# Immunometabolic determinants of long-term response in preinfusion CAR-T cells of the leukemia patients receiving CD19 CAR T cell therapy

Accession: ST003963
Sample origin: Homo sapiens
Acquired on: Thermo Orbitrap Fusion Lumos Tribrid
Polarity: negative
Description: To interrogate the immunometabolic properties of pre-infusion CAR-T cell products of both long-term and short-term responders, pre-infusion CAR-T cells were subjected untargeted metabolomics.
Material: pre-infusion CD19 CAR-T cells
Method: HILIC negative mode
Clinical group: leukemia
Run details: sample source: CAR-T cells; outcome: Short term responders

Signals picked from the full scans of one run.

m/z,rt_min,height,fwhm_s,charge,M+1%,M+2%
184.0614,0.89,2.7e4,21,-,-,-
167.8364,0.89,2.6e4,4,-,-,-
202.0550,0.90,1.7e5,3,-,-,-
301.1660,0.90,1.0e5,2,-,-,-
104.0254,0.90,6.6e4,5,-,-,-
371.0654,0.90,6.2e4,3,-,-,-
211.1340,0.90,6.0e4,4,-,-,-
395.2443,0.90,5.2e4,4,-,-,-
224.0279,0.91,2.6e5,2,-,-,-
241.0563,0.91,2.5e5,2,-,-,-
225.0251,0.91,2.2e5,2,-,-,-
91.0302,0.91,1.9e5,5,-,-,-
299.0805,0.91,8.4e4,2,-,-,-
183.0045,0.91,8.2e4,13,-,-,-
254.9611,0.91,7.2e4,3,-,-,-
162.9826,0.91,5.7e4,5,-,-,-
160.8683,0.91,5.2e4,6,-,-,-
299.0261,0.91,5.2e4,5,-,-,-
154.9474,0.92,2.7e5,4,-,-,-
147.9465,0.92,1.6e5,18,-,-,-
526.2604,0.92,1.0e5,3,-,-,-
173.9576,0.92,1.0e5,3,-,-,-
174.9549,0.92,8.9e4,3,-,-,-
157.8721,0.92,4.2e4,9,-,-,-
88.9880,0.92,3.5e4,7,-,-,-
97.0659,0.92,3.4e4,53,-,-,-
319.0158,0.92,2.9e4,5,-,-,-
335.2957,0.93,2.4e5,2,-,-,-
261.1260,0.93,2.3e5,4,-,-,-
165.0193,0.93,1.5e5,60,-,-,-
357.2798,0.93,1.4e5,2,-,-,-
361.3115,0.93,1.3e5,3,-,-,-
387.3270,0.93,1.2e5,3,-,-,-
81.9721,0.93,1.2e5,6,-,-,-
400.3066,0.93,1.1e5,4,-,-,-
353.2157,0.93,8.9e4,5,-,-,-
149.9447,0.93,8.2e4,15,-,-,-
103.9568,0.93,5.9e4,11,-,-,-
127.8974,0.93,5.6e4,26,-,-,-
403.3062,0.93,5.0e4,3,-,-,-
94.9950,0.93,4.4e4,17,-,-,-
147.0118,0.93,4.1e4,4,-,-,-
498.2292,0.94,2.4e5,4,1,33,-
202.4763,0.94,2.0e5,8,-,-,-
289.0869,0.94,1.8e5,4,-,-,-
201.0713,0.94,1.4e5,5,-,-,-
178.2908,0.94,1.4e5,4,-,-,-
367.3582,0.94,1.3e5,4,-,-,-
372.2756,0.94,1.2e5,4,-,-,-
295.2640,0.94,1.2e5,2,-,-,-
667.5349,0.94,1.2e5,3,-,-,-
669.1644,0.94,1.1e5,2,-,-,-
342.1994,0.94,7.7e4,3,-,-,-
428.3380,0.94,7.6e4,4,-,-,-
400.6230,0.94,6.9e4,4,-,-,-
403.1947,0.94,5.9e4,3,-,-,-
304.0655,0.94,5.9e4,2,-,-,-
180.0343,0.94,5.2e4,6,-,-,-
133.0020,0.94,4.1e4,6,-,-,-
162.0421,0.94,4.0e4,23,-,-,-
414.2003,0.94,3.8e4,5,-,-,-
201.3518,0.95,2.1e5,4,-,-,-
202.8096,0.95,1.8e5,4,-,-,-
385.0458,0.95,1.6e5,6,-,-,-
89.8137,0.95,1.4e5,5,-,-,-
386.0497,0.95,1.3e5,3,-,-,-
187.0073,0.95,1.3e5,9,-,-,-
199.0080,0.95,1.0e5,7,-,-,-
195.0501,0.95,8.2e4,6,-,-,-
375.2753,0.95,5.6e4,3,-,-,-
77.7923,0.95,5.5e4,4,-,-,-
185.0461,0.95,4.5e4,15,-,-,-
77.7934,0.95,4.4e4,3,-,-,-
135.9499,0.95,3.6e4,9,-,-,-
71.9996,0.95,3.3e4,24,-,-,-
431.3013,0.96,2.5e5,4,1,28,-
183.0119,0.96,2.2e5,4,-,-,-
202.4717,0.96,1.7e5,5,-,-,-
267.1183,0.96,1.2e5,3,-,-,-
194.9065,0.96,1.2e5,6,-,-,-
407.2572,0.96,6.1e4,3,-,-,-
172.9915,0.96,4.3e4,7,-,-,-
195.0450,0.97,2.6e5,60,-,-,-
323.1685,0.97,2.3e5,3,-,-,-
160.9372,0.97,1.5e5,6,-,-,-
301.2173,0.97,1.3e5,3,-,-,-
337.1847,0.97,8.2e4,4,-,-,-
247.1103,0.97,7.6e4,5,-,-,-
97.0044,0.97,5.3e4,17,-,-,-
71.9985,0.97,3.6e4,29,-,-,-
85.9996,0.97,3.6e4,3,-,-,-
309.1528,0.98,2.6e5,3,-,-,-
283.1373,0.98,2.4e5,3,-,-,-
246.1126,0.98,1.9e5,6,-,-,-
295.1373,0.98,1.2e5,3,-,-,-
135.9710,0.98,1.2e5,8,-,-,-
253.2173,0.98,1.1e5,3,-,-,-
225.0618,0.98,1.1e5,3,-,-,-
184.9382,0.98,1.0e5,7,-,-,-
413.1969,0.98,1.0e5,5,-,-,-
388.0205,0.98,8.8e4,5,-,-,-
361.2597,0.98,7.6e4,4,-,-,-
269.2482,0.98,7.4e4,5,-,-,-
149.0096,0.98,6.8e4,3,-,-,-
167.0373,0.98,5.1e4,5,-,-,-
361.0013,0.98,4.9e4,3,-,-,-
79.9573,0.98,4.8e4,2,-,-,-
166.0407,0.98,4.4e4,3,-,-,-
162.9028,0.98,4.2e4,3,-,-,-
144.0668,0.98,3.6e4,8,-,-,-
156.0016,0.98,2.7e4,3,-,-,-
277.1840,0.99,2.8e5,3,-,-,-
80.9743,0.99,2.3e5,6,-,-,-
291.1997,0.99,2.3e5,3,-,-,-
118.9269,0.99,2.2e5,9,-,-,-
126.0197,0.99,1.7e5,8,-,-,-
305.2153,0.99,1.5e5,3,-,-,-
251.0954,0.99,9.5e4,3,-,-,-
118.0047,0.99,6.8e4,59,-,-,-
96.9601,0.99,4.9e4,9,-,-,-
433.3170,0.99,2.7e5,3,-,-,-
429.1948,0.99,1.7e5,6,1,29,-
449.1747,0.99,1.5e5,3,-,-,-
653.3016,0.99,1.4e5,3,-,-,-
409.2725,0.99,9.3e4,2,-,-,-
152.0354,0.99,8.6e4,7,-,-,-
275.1679,0.99,5.8e4,2,-,-,-
168.0302,0.99,5.6e4,7,-,-,-
327.1634,0.99,4.9e4,2,-,-,-
144.9598,1.00,1.7e5,3,-,-,-
106.0411,1.00,1.6e5,3,-,-,-
160.9374,1.00,1.6e5,2,-,-,-
239.1290,1.00,9.8e4,12,-,-,-
255.1966,1.00,9.1e4,3,-,-,-
295.2276,1.00,8.3e4,4,-,-,-
161.9137,1.00,8.1e4,2,-,-,-
319.2293,1.00,6.2e4,4,-,-,-
114.9899,1.00,6.0e4,4,-,-,-
239.0937,1.00,5.9e4,3,-,-,-
283.2279,1.00,4.3e4,2,-,-,-
169.0616,1.00,3.6e4,6,-,-,-
180.0298,1.00,2.9e4,12,-,-,-
213.1494,1.01,2.2e5,3,-,-,-
144.0455,1.01,1.8e5,3,-,-,-
241.0389,1.01,1.4e5,2,-,-,-
355.1680,1.01,1.3e5,3,-,-,-
241.1442,1.01,1.2e5,7,-,-,-
92.0254,1.01,1.2e5,14,-,-,-
151.0401,1.01,1.1e5,4,-,-,-
196.0254,1.01,1.0e5,3,-,-,-
195.1389,1.01,8.9e4,3,-,-,-
356.1712,1.01,8.9e4,2,-,-,-
288.0089,1.01,8.8e4,17,-,-,-
227.1649,1.01,7.7e4,4,-,-,-
241.1807,1.01,6.8e4,3,-,-,-
385.1786,1.01,6.5e4,2,-,-,-
269.1757,1.01,6.5e4,2,-,-,-
82.0298,1.01,5.7e4,30,-,-,-
165.0556,1.01,4.8e4,6,-,-,-
157.1234,1.01,4.6e4,9,-,-,-
220.1468,1.02,2.7e5,2,-,-,-
309.1707,1.02,2.3e5,2,-,-,-
243.1599,1.02,2.2e5,3,-,-,-
157.0870,1.02,2.0e5,14,-,-,-
185.1184,1.02,1.7e5,3,-,-,-
285.2070,1.02,1.7e5,3,-,-,-
491.3590,1.02,1.6e5,2,-,-,-
213.0554,1.02,1.5e5,2,-,-,-
241.1080,1.02,1.5e5,3,-,-,-
185.0819,1.02,1.4e5,4,-,-,-
155.0714,1.02,1.4e5,3,-,-,-
199.1347,1.02,1.3e5,4,-,-,-
99.0452,1.02,1.3e5,3,-,-,-
173.1183,1.02,1.3e5,4,-,-,-
313.2384,1.02,1.3e5,3,-,-,-
199.0983,1.02,1.3e5,4,-,-,-
257.1757,1.02,1.2e5,2,-,-,-
227.1286,1.02,1.2e5,3,-,-,-
235.1212,1.02,1.2e5,3,-,-,-
214.1445,1.02,1.2e5,4,-,-,-
171.0662,1.02,1.2e5,6,-,-,-
113.0608,1.02,1.2e5,4,-,-,-
215.0922,1.02,1.1e5,4,-,-,-
229.1443,1.02,1.1e5,4,-,-,-
127.0401,1.02,1.1e5,22,-,-,-
257.1394,1.02,1.1e5,3,-,-,-
269.1311,1.02,1.0e5,2,-,-,-
211.1339,1.02,1.0e5,3,-,-,-
283.1914,1.02,1.0e5,3,-,-,-
225.0074,1.02,9.6e4,3,-,-,-
183.1026,1.02,9.5e4,4,-,-,-
271.1188,1.02,9.3e4,3,-,-,-
187.1340,1.02,9.2e4,3,-,-,-
405.2858,1.02,9.2e4,3,-,-,-
253.1445,1.02,9.0e4,4,-,-,-
311.2225,1.02,9.0e4,3,-,-,-
201.3523,1.02,8.8e4,3,-,-,-
271.1915,1.02,8.7e4,3,-,-,-
178.2942,1.02,8.5e4,6,-,-,-
149.0608,1.02,8.4e4,3,-,-,-
169.0870,1.02,8.1e4,15,-,-,-
111.0452,1.02,7.9e4,6,-,-,-
433.3327,1.02,7.6e4,2,-,-,-
97.0659,1.02,7.5e4,3,-,-,-
209.1547,1.02,7.4e4,3,-,-,-
187.0979,1.02,7.4e4,8,-,-,-
201.1140,1.02,7.3e4,4,-,-,-
259.1186,1.02,7.2e4,4,-,-,-
227.0923,1.02,7.1e4,3,-,-,-
317.1603,1.02,7.0e4,2,-,-,-
255.1236,1.02,7.0e4,4,-,-,-
352.2129,1.02,6.9e4,4,-,-,-
215.1289,1.02,6.8e4,4,-,-,-
213.1134,1.02,6.7e4,5,-,-,-
225.1129,1.02,6.7e4,3,-,-,-
215.1651,1.02,6.7e4,2,-,-,-
211.0976,1.02,6.6e4,4,-,-,-
255.1598,1.02,6.6e4,4,-,-,-
327.2540,1.02,6.6e4,4,-,-,-
283.1549,1.02,6.6e4,2,-,-,-
145.0870,1.02,6.5e4,15,-,-,-
201.1505,1.02,6.5e4,2,-,-,-
256.1915,1.02,6.5e4,2,-,-,-
159.1026,1.02,6.5e4,5,-,-,-
89.8136,1.02,6.4e4,3,-,-,-
243.1960,1.02,6.3e4,2,-,-,-
243.1236,1.02,6.3e4,4,-,-,-
341.2700,1.02,6.2e4,4,-,-,-
315.2540,1.02,6.2e4,3,-,-,-
97.0407,1.02,6.0e4,15,-,-,-
329.1608,1.02,6.0e4,2,-,-,-
255.0876,1.02,5.9e4,3,-,-,-
285.2433,1.02,5.9e4,2,-,-,-
301.1658,1.02,5.7e4,3,-,-,-
257.1033,1.02,5.6e4,4,-,-,-
285.1706,1.02,5.6e4,3,-,-,-
315.1813,1.02,5.5e4,2,-,-,-
191.1077,1.02,5.4e4,6,-,-,-
259.1553,1.02,5.3e4,2,-,-,-
127.0765,1.02,4.8e4,14,-,-,-
166.0508,1.02,4.7e4,16,-,-,-
125.0607,1.02,4.5e4,5,-,-,-
115.0764,1.02,4.5e4,9,-,-,-
299.0262,1.02,4.4e4,5,-,-,-
315.1446,1.02,4.2e4,3,-,-,-
197.1194,1.02,4.2e4,2,-,-,-
357.1917,1.02,3.7e4,3,-,-,-
157.0619,1.02,3.5e4,15,-,-,-
167.1076,1.02,3.5e4,2,-,-,-
199.0624,1.02,3.2e4,5,-,-,-
129.0922,1.02,3.2e4,5,-,-,-
359.1713,1.02,3.1e4,3,-,-,-
177.0559,1.02,3.1e4,4,-,-,-
143.0714,1.03,2.7e5,73,-,-,-
201.9586,1.03,2.2e5,5,-,-,-
265.0747,1.03,1.8e5,4,-,-,-
234.9757,1.03,1.8e5,3,-,-,-
722.5140,1.03,1.8e5,2,1,56,-
114.0197,1.03,1.7e5,325,-,-,-
748.5267,1.03,1.7e5,2,1,46,-
148.9066,1.03,1.7e5,15,-,-,-
267.0904,1.03,1.6e5,3,-,-,-
747.5190,1.03,1.6e5,2,-,-,-
291.9886,1.03,1.4e5,2,-,-,-
178.8805,1.03,1.4e5,2,-,-,-
790.5610,1.03,1.3e5,2,-,-,-
273.1343,1.03,1.2e5,3,-,-,-
137.0244,1.03,1.2e5,18,-,-,-
155.8742,1.03,1.1e5,3,-,-,-
764.5252,1.03,1.0e5,2,-,-,-
746.5137,1.03,9.7e4,2,-,-,-
245.9836,1.03,8.8e4,228,-,-,-
742.5406,1.03,8.6e4,2,-,-,-
766.5400,1.03,8.6e4,2,-,-,-
773.5350,1.03,8.3e4,3,-,-,-
131.0714,1.03,8.2e4,14,-,-,-
474.9641,1.03,8.1e4,12,-,-,-
312.8228,1.03,7.5e4,18,-,-,-
215.9595,1.03,7.3e4,4,-,-,-
173.0819,1.03,6.8e4,11,-,-,-
180.8784,1.03,6.7e4,3,-,-,-
201.0773,1.03,6.6e4,12,-,-,-
217.1079,1.03,6.2e4,3,-,-,-
229.1080,1.03,6.1e4,3,-,-,-
213.0771,1.03,5.9e4,5,-,-,-
285.1341,1.03,5.3e4,5,-,-,-
217.0117,1.03,5.1e4,5,-,-,-
139.0400,1.03,4.5e4,15,-,-,-
195.1030,1.03,4.4e4,4,-,-,-
287.1136,1.03,4.3e4,3,-,-,-
136.0404,1.03,4.0e4,12,-,-,-
153.0557,1.03,3.7e4,11,-,-,-
231.0877,1.03,3.7e4,3,-,-,-
273.0978,1.03,3.3e4,12,-,-,-
179.0713,1.03,3.2e4,9,-,-,-
167.0711,1.03,2.8e4,11,-,-,-
123.0564,1.03,2.5e4,6,-,-,-
176.8747,1.04,6.0e4,2,-,-,-
109.0408,1.04,5.5e4,23,-,-,-
447.1343,1.04,4.8e4,3,-,-,-
217.0023,1.04,4.0e4,2,-,-,-
269.1030,1.04,3.6e4,13,-,-,-
125.0244,1.04,3.2e4,17,-,-,-
761.5821,1.05,1.4e5,4,1,45,-
171.0776,1.05,5.1e4,14,-,-,-
140.0353,1.05,4.6e4,17,-,-,-
163.0401,1.05,3.0e4,14,-,-,-
228.9804,1.06,8.4e4,29,-,-,-
161.0456,1.06,5.0e4,23,-,-,-
759.5668,1.06,3.9e4,4,-,-,-
127.0036,1.06,3.4e4,15,-,-,-
242.9597,1.06,2.6e4,5,-,-,-
348.9742,1.06,8.3e4,5,-,-,-
153.8686,1.06,7.9e4,7,-,-,-
155.8657,1.06,5.4e4,5,-,-,-
134.0360,1.06,2.7e4,7,-,-,-
154.0986,1.07,1.2e5,14,-,-,-
143.0354,1.07,6.0e4,157,-,-,-
154.0147,1.07,4.2e4,26,-,-,-
264.9501,1.07,2.9e4,6,-,-,-
268.9631,1.08,8.3e4,13,-,-,-
123.0088,1.08,4.1e4,17,-,-,-
130.0591,1.08,2.5e4,17,-,-,-
115.0512,1.09,4.4e4,18,-,-,-
136.8917,1.10,1.8e5,9,-,-,-
259.9993,1.10,3.7e4,12,-,-,-
201.8599,1.10,2.7e4,6,-,-,-
200.8594,1.11,1.0e5,7,-,-,-
132.9002,1.11,3.5e4,10,-,-,-
244.9758,1.12,9.4e4,13,-,-,-
212.9107,1.12,8.4e4,8,-,-,-
135.8948,1.12,6.4e4,9,-,-,-
230.8695,1.12,4.7e4,8,-,-,-
197.8083,1.12,3.5e4,7,-,-,-
130.0510,1.12,3.2e4,12,-,-,-
103.9567,1.12,2.8e4,12,-,-,-
151.0513,1.12,2.5e4,7,-,-,-
111.0200,1.13,2.8e5,31,-,-,-
117.9191,1.13,5.1e4,11,-,-,-
257.9388,1.13,4.2e4,19,-,-,-
275.0358,1.13,3.9e4,9,-,-,-
156.9908,1.13,3.8e4,12,-,-,-
121.0139,1.13,3.6e4,11,-,-,-
85.0059,1.13,3.3e4,5,-,-,-
473.7706,1.13,2.7e4,4,-,-,-
110.0360,1.13,2.6e4,18,-,-,-
235.1210,1.13,2.6e4,4,-,-,-
263.9496,1.14,2.3e5,12,-,-,-
128.9497,1.14,1.4e5,10,-,-,-
102.9320,1.14,1.2e5,11,-,-,-
174.9340,1.14,1.1e5,66,-,-,-
197.0934,1.14,9.4e4,11,-,-,-
265.9468,1.14,7.7e4,15,-,-,-
202.1056,1.14,7.5e4,7,-,-,-
404.0153,1.14,6.3e4,4,-,-,-
124.0404,1.14,4.6e4,14,-,-,-
142.0202,1.14,3.3e4,15,-,-,-
154.0509,1.14,2.8e4,11,-,-,-
170.0458,1.14,2.6e4,84,-,-,-
139.9381,1.15,2.6e5,22,-,-,-
98.9392,1.15,2.1e5,11,-,-,-
142.9441,1.15,1.7e5,11,-,-,-
213.9636,1.15,1.4e5,5,-,-,-
113.9262,1.15,1.0e5,10,-,-,-
126.9050,1.15,9.4e4,35,-,-,-
133.9236,1.15,8.7e4,10,-,-,-
120.0165,1.15,5.5e4,12,-,-,-
144.0666,1.15,5.3e4,13,-,-,-
210.9995,1.15,5.1e4,188,-,-,-
80.9743,1.15,5.0e4,11,-,-,-
264.9401,1.15,4.9e4,9,-,-,-
120.0203,1.15,4.5e4,14,-,-,-
246.1126,1.15,4.1e4,3,-,-,-
157.0256,1.15,3.3e4,13,-,-,-
72.0091,1.15,3.2e4,14,-,-,-
305.9867,1.15,3.2e4,11,-,-,-
295.0851,1.15,3.1e4,12,-,-,-
154.0258,1.15,2.8e4,9,-,-,-
126.0310,1.15,2.5e4,29,-,-,-
289.0868,1.15,1.2e5,3,1,23,-
173.0040,1.15,4.4e4,14,-,-,-
78.9590,1.15,3.0e4,15,-,-,-
155.0350,1.15,2.8e4,15,-,-,-
147.0118,1.15,2.6e4,9,-,-,-
213.0554,1.16,8.5e4,4,-,-,-
203.0013,1.16,6.1e4,9,-,-,-
152.9863,1.16,4.1e4,9,-,-,-
204.9724,1.16,3.7e4,12,-,-,-
460.7640,1.16,3.5e4,7,-,-,-
163.0254,1.16,2.9e4,14,-,-,-
239.0324,1.17,1.0e5,12,-,-,-
76.9700,1.17,8.9e4,16,-,-,-
100.9363,1.17,6.7e4,7,-,-,-
108.9963,1.17,6.3e4,9,-,-,-
224.0929,1.17,4.2e4,10,-,-,-
82.0410,1.18,4.0e4,12,-,-,-
288.9752,1.18,3.8e4,13,-,-,-
243.0062,1.18,3.7e4,13,-,-,-
198.9909,1.18,3.3e4,9,-,-,-
168.0667,1.18,3.1e4,17,-,-,-
